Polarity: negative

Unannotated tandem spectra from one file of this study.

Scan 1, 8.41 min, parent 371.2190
M/Z = 371.2196
RelativeIntensity = 100

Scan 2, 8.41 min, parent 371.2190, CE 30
M/Z = 371.2191
RelativeIntensity = 100

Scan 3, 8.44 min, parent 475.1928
M/Z = 475.1935 473.1784
RelativeIntensity = 100 63

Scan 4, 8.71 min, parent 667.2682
M/Z = 667.2716
RelativeIntensity = 100

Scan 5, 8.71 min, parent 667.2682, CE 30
M/Z = 96.8615 223.0942
RelativeIntensity = 100 98

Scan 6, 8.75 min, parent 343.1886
M/Z = 343.1884
RelativeIntensity = 100

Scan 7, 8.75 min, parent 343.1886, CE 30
M/Z = 343.1889 193.0476
RelativeIntensity = 100 47

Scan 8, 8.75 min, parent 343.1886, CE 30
M/Z = 343.1886 193.0478
RelativeIntensity = 100 89

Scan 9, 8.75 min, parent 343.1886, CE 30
M/Z = 343.1899
RelativeIntensity = 100

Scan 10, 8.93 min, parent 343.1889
M/Z = 343.1892
RelativeIntensity = 100

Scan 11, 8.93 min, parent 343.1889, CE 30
M/Z = 343.1887 193.0478
RelativeIntensity = 100 49

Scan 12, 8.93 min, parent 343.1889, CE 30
M/Z = 343.1892 193.0482
RelativeIntensity = 100 60

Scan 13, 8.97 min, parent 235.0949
M/Z = 235.0950
RelativeIntensity = 100

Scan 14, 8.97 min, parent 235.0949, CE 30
M/Z = 235.0951 205.0480 220.0703 219.0634
RelativeIntensity = 100 35 22 21

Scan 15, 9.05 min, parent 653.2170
M/Z = 653.2179
RelativeIntensity = 100

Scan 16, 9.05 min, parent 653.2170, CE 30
M/Z = 137.0216
RelativeIntensity = 100

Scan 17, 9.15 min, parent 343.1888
M/Z = 343.1884
RelativeIntensity = 100

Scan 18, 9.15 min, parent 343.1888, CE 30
M/Z = 343.1886 96.8581 72.3568
RelativeIntensity = 100 32 28

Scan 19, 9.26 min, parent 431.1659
M/Z = 431.1662
RelativeIntensity = 100

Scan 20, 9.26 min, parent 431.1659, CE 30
M/Z = 195.0633 96.8629 72.3310
RelativeIntensity = 100 95 61

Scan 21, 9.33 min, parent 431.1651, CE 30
M/Z = 223.0943
RelativeIntensity = 100

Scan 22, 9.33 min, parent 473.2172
M/Z = 473.2186
RelativeIntensity = 100

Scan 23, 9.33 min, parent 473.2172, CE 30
M/Z = 237.1105
RelativeIntensity = 100

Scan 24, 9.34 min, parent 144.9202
M/Z = 144.9201 142.9253
RelativeIntensity = 100 4

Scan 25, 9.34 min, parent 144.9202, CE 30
M/Z = 115.9177 96.8592
RelativeIntensity = 100 67

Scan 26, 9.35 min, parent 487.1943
M/Z = 487.1954
RelativeIntensity = 100

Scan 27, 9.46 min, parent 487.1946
M/Z = 487.1952
RelativeIntensity = 100

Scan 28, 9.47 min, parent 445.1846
M/Z = 445.1850
RelativeIntensity = 100

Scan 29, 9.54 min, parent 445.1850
M/Z = 445.1855 445.2498
RelativeIntensity = 100 1

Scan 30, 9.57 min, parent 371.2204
M/Z = 371.2206
RelativeIntensity = 100
